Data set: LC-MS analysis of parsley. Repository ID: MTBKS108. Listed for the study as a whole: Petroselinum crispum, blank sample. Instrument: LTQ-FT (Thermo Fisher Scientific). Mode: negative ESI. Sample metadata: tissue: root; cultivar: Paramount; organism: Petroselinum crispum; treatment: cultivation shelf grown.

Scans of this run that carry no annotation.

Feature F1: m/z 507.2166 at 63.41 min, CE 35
peak_list = [(138.019,331),(157.136,232),(157.149,229),(190.769,241),(222.251,272),(240.891,277),(249.055,999),(482.857,478),(483.078,538),(500.895,257)]

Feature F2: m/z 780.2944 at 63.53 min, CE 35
peak_list = [(482.109,592),(517.723,757),(517.972,639),(519.217,519),(560.327,717),(561.200,999),(562.958,976),(563.848,828),(671.962,573),(675.765,614)]

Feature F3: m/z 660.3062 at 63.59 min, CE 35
peak_list = [(306.077,860),(307.087,723),(482.106,674),(483.080,731),(517.722,993),(520.725,646),(560.768,772),(610.572,670),(614.166,999),(614.747,679)]

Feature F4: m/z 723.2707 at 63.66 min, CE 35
peak_list = [(385.120,167),(403.130,999),(447.122,244),(519.214,226),(560.243,488),(561.206,229),(562.958,228),(563.842,221),(612.654,181),(675.764,178)]

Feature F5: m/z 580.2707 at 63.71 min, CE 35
peak_list = [(147.997,114),(254.079,117),(288.066,127),(306.077,999),(516.975,151),(517.722,185),(519.218,236),(560.326,194),(561.201,279),(563.844,226)]

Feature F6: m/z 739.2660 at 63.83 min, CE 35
peak_list = [(517.722,999),(518.845,389),(520.462,589),(520.723,610),(560.330,537),(561.200,710),(563.838,732),(611.612,380),(612.655,711),(673.227,672)]

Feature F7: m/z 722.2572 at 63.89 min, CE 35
peak_list = [(325.153,555),(481.933,386),(483.079,553),(518.348,361),(518.840,368),(519.218,722),(519.592,437),(561.201,999),(614.746,961),(675.748,480)]

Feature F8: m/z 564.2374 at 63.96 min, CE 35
peak_list = [(254.079,164),(306.077,999),(365.830,89),(446.237,116),(483.080,163),(516.979,111),(517.723,144),(519.220,154),(520.719,240),(562.078,189)]

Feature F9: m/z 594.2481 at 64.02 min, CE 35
peak_list = [(254.079,728),(272.090,624),(321.154,964),(422.799,444),(483.080,595),(483.722,463),(560.331,530),(561.205,999),(562.957,877),(576.252,410)]

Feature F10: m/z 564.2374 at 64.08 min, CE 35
peak_list = [(306.076,407),(425.202,275),(446.237,307),(450.506,386),(479.855,387),(481.141,415),(483.078,505),(517.724,999),(518.842,479),(519.213,665)]

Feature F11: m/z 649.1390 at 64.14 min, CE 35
peak_list = [(516.986,458),(517.722,999),(518.844,447),(519.217,632),(519.590,321),(520.339,390),(520.723,424),(614.163,712),(614.743,700),(615.798,325)]

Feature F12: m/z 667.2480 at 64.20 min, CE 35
peak_list = [(517.727,377),(518.475,393),(519.217,443),(520.471,420),(520.717,616),(561.201,999),(562.961,598),(563.839,720),(614.194,663),(614.745,824)]

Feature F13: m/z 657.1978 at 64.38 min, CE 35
peak_list = [(481.141,439),(481.784,308),(517.725,999),(519.214,492),(520.342,340),(560.330,394),(560.769,317),(561.207,484),(562.075,356),(614.175,502)]

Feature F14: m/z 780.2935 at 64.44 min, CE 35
peak_list = [(288.066,290),(306.077,161),(375.099,266),(486.131,414),(504.141,999),(651.255,269),(728.299,160),(746.307,206),(762.287,929),(763.289,183)]

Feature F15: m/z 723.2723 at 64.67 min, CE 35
peak_list = [(403.130,999),(447.120,902),(517.722,705),(518.100,330),(520.718,399),(560.329,648),(614.751,572),(615.803,377),(673.226,619),(675.760,583)]

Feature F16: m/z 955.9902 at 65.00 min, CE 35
peak_list = [(453.337,116),(523.379,999),(524.383,320),(595.364,208),(613.374,182),(731.438,321),(732.442,147),(793.438,126),(893.492,74),(937.480,180)]

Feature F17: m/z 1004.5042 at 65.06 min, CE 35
peak_list = [(325.153,378),(517.724,999),(560.764,422),(561.202,466),(562.079,458),(563.974,285),(610.574,433),(748.649,647),(751.796,311),(843.111,928)]

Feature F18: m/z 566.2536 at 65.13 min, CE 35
peak_list = [(179.046,46),(210.089,57),(254.079,124),(272.089,55),(306.077,999),(562.959,51)]

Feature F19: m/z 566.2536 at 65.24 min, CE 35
peak_list = [(306.077,999),(480.492,235),(516.979,157),(517.721,468),(517.972,177),(519.216,299),(560.323,159),(561.200,290),(562.078,199),(562.961,412)]

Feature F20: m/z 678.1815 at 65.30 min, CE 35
peak_list = [(254.079,256),(306.077,716),(480.496,525),(517.352,308),(517.720,999),(518.462,283),(519.718,242),(560.323,360),(560.766,305),(598.238,538)]

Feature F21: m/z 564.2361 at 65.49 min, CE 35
peak_list = [(210.089,382),(254.078,936),(269.046,675),(272.089,999),(306.077,654),(435.195,341),(450.508,313),(517.722,941),(546.235,480),(560.755,342)]

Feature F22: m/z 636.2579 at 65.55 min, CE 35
peak_list = [(315.162,472),(480.497,574),(481.778,415),(483.077,429),(517.725,458),(519.222,515),(520.473,488),(604.234,999),(612.648,462),(614.743,456)]

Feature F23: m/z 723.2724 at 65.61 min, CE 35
peak_list = [(402.958,255),(450.505,260),(517.721,999),(517.971,232),(520.095,244),(520.722,368),(561.205,311),(562.958,842),(610.587,307),(612.652,510)]

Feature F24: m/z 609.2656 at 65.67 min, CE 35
peak_list = [(450.512,509),(502.519,499),(516.977,603),(517.722,906),(518.343,461),(519.218,503),(520.724,812),(560.328,552),(561.200,999),(562.081,729)]

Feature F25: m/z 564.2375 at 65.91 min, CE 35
peak_list = [(480.497,472),(483.073,382),(517.347,361),(517.720,999),(519.215,632),(520.097,355),(520.339,419),(520.721,592),(560.325,579),(560.762,414)]

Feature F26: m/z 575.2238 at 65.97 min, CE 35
peak_list = [(450.506,505),(480.493,632),(517.353,615),(517.724,506),(520.342,580),(520.470,473),(520.722,714),(560.330,600),(561.201,999),(563.842,949)]

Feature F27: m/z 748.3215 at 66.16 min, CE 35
peak_list = [(238.083,64),(256.094,192),(436.148,51),(454.159,101),(470.136,63),(488.147,360),(489.150,57),(506.157,999),(507.160,195),(704.337,109)]

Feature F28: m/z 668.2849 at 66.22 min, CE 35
peak_list = [(306.077,489),(325.157,295),(480.817,263),(483.725,378),(517.721,755),(519.217,999),(560.331,655),(561.200,638),(562.960,799),(612.656,778)]

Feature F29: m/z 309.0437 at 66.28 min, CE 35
peak_list = [(229.087,999)]

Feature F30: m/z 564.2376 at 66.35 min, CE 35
peak_list = [(306.079,178),(325.146,167),(442.273,182),(450.511,133),(481.142,190),(483.080,155),(486.262,999),(517.726,385),(520.250,599),(562.078,316)]

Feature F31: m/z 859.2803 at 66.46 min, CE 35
peak_list = [(517.722,400),(518.843,166),(520.714,157),(560.764,142),(562.961,299),(677.033,275),(727.240,999),(748.655,310),(750.213,309),(789.644,156)]

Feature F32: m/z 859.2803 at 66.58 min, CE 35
peak_list = [(518.094,537),(519.216,789),(559.452,660),(560.325,687),(561.198,665),(612.654,999),(614.172,503),(677.031,908),(727.240,884),(843.108,836)]

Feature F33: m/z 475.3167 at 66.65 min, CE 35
peak_list = [(147.034,412),(158.871,591),(239.880,358),(379.880,391),(379.933,499),(385.683,435),(399.680,346),(425.201,612),(449.940,527),(450.512,999)]

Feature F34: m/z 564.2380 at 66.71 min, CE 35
peak_list = [(244.746,222),(263.210,225),(333.311,215),(356.280,277),(450.508,382),(516.977,682),(519.218,676),(520.718,417),(560.326,352),(562.079,999)]

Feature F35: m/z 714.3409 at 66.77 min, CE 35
peak_list = [(272.089,999),(306.078,724),(441.246,321),(517.719,334),(519.219,537),(560.329,344),(562.959,587),(612.655,491),(614.153,250),(677.028,279)]

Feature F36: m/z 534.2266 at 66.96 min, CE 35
peak_list = [(306.077,365),(479.857,410),(479.944,214),(483.074,287),(483.725,285),(490.250,275),(516.981,739),(517.724,999),(518.475,304),(520.343,204)]

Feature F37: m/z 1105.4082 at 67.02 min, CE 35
peak_list = [(483.724,382),(519.215,999),(560.329,369),(561.205,447),(614.181,579),(614.746,699),(750.213,642),(891.323,406),(964.839,676),(967.435,655)]

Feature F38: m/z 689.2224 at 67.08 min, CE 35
peak_list = [(449.939,400),(516.982,962),(518.098,510),(519.217,999),(560.330,426),(562.081,848),(610.580,601),(612.655,563),(613.705,478),(674.497,370)]

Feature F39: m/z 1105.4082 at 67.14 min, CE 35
peak_list = [(517.726,898),(560.331,595),(561.199,699),(563.835,616),(614.745,775),(750.213,500),(843.108,539),(910.345,999),(964.829,537),(967.431,548)]

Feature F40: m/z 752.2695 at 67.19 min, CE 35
peak_list = [(481.139,520),(517.724,429),(518.473,491),(519.216,999),(562.958,791),(563.840,329),(673.232,497),(677.025,456),(748.653,540),(750.216,427)]

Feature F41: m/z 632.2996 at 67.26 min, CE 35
peak_list = [(254.079,129),(272.089,999),(273.093,79)]

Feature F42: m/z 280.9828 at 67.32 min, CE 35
peak_list = [(77.097,740),(92.895,782),(95.943,999),(97.031,734),(98.878,755),(104.987,776),(163.827,802),(163.833,594),(257.231,697),(272.206,917)]

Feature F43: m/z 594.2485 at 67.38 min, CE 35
peak_list = [(163.886,157),(254.078,206),(272.089,346),(321.153,999),(481.139,299),(516.981,411),(517.722,395),(562.078,378),(562.958,530),(563.841,162)]

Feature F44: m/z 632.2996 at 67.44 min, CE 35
peak_list = [(254.078,55),(272.088,999),(273.092,108),(359.204,58)]

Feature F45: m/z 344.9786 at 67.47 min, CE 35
peak_list = [(280.983,999)]

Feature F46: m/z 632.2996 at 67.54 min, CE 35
peak_list = [(272.089,999),(273.093,404),(517.722,725),(518.467,442),(518.841,473),(519.217,759),(560.328,458),(562.077,469),(610.574,419),(614.190,473)]

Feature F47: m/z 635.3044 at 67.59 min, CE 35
peak_list = [(254.079,204),(272.089,999),(273.093,581),(274.096,152),(449.947,146),(481.136,156),(517.722,389),(519.217,235),(562.081,322),(612.648,187)]

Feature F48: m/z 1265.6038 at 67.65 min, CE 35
peak_list = [(517.723,999),(518.839,504),(519.218,749),(562.956,922),(614.180,539),(747.099,642),(750.216,776),(843.105,614),(964.835,843),(1122.394,490)]

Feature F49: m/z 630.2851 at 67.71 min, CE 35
peak_list = [(516.978,839),(518.841,469),(519.216,999),(520.088,382),(560.319,355),(560.762,403),(561.204,791),(563.841,540),(612.654,663),(614.170,703)]

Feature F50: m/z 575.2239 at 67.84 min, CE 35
peak_list = [(401.209,352),(413.209,123),(439.187,89),(457.199,999),(513.224,69),(517.722,105),(519.218,103),(531.235,84)]

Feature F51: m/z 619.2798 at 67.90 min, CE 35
peak_list = [(450.507,391),(481.137,511),(516.242,367),(518.467,369),(518.843,477),(519.217,999),(560.323,452),(562.959,570),(563.841,504),(612.654,839)]

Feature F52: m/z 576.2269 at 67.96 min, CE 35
peak_list = [(401.209,290),(413.208,90),(439.189,69),(457.198,999),(519.219,61),(531.236,110),(557.216,98),(560.329,42)]

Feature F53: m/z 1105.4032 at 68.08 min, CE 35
peak_list = [(483.725,419),(517.722,871),(519.216,588),(563.838,535),(612.652,765),(747.096,717),(750.218,613),(843.106,819),(846.060,455),(964.848,999)]

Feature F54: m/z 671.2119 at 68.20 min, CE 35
peak_list = [(481.139,554),(483.723,366),(516.970,275),(519.216,999),(559.458,322),(560.328,638),(563.841,418),(612.655,732),(613.699,327),(614.188,665)]

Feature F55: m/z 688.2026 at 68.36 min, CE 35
peak_list = [(480.181,275),(480.500,244),(483.730,271),(517.721,450),(560.324,369),(562.957,581),(612.651,570),(625.209,999),(675.757,311),(677.033,301)]

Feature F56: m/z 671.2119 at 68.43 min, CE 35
peak_list = [(325.147,573),(481.142,532),(482.427,366),(496.736,417),(517.720,999),(560.325,586),(562.958,784),(610.579,449),(614.158,365),(614.530,353)]

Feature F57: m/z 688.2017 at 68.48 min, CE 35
peak_list = [(325.162,364),(450.797,350),(479.854,480),(516.977,999),(517.724,948),(519.218,925),(560.328,376),(563.845,522),(612.653,879),(614.183,855)]

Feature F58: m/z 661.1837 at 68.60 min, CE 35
peak_list = [(394.827,270),(516.977,867),(517.723,902),(519.217,769),(562.078,312),(563.841,352),(610.572,430),(612.655,467),(614.167,511),(625.210,999)]

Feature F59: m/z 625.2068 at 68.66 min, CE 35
peak_list = [(342.108,82),(461.162,392),(462.165,999),(463.167,298),(481.139,128),(506.158,175),(516.978,228),(520.970,81),(614.169,173),(614.752,241)]

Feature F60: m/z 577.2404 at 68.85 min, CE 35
peak_list = [(239.218,235),(302.176,441),(325.155,310),(327.761,301),(483.731,412),(516.974,235),(517.221,999),(560.324,492),(561.201,339),(562.953,461)]
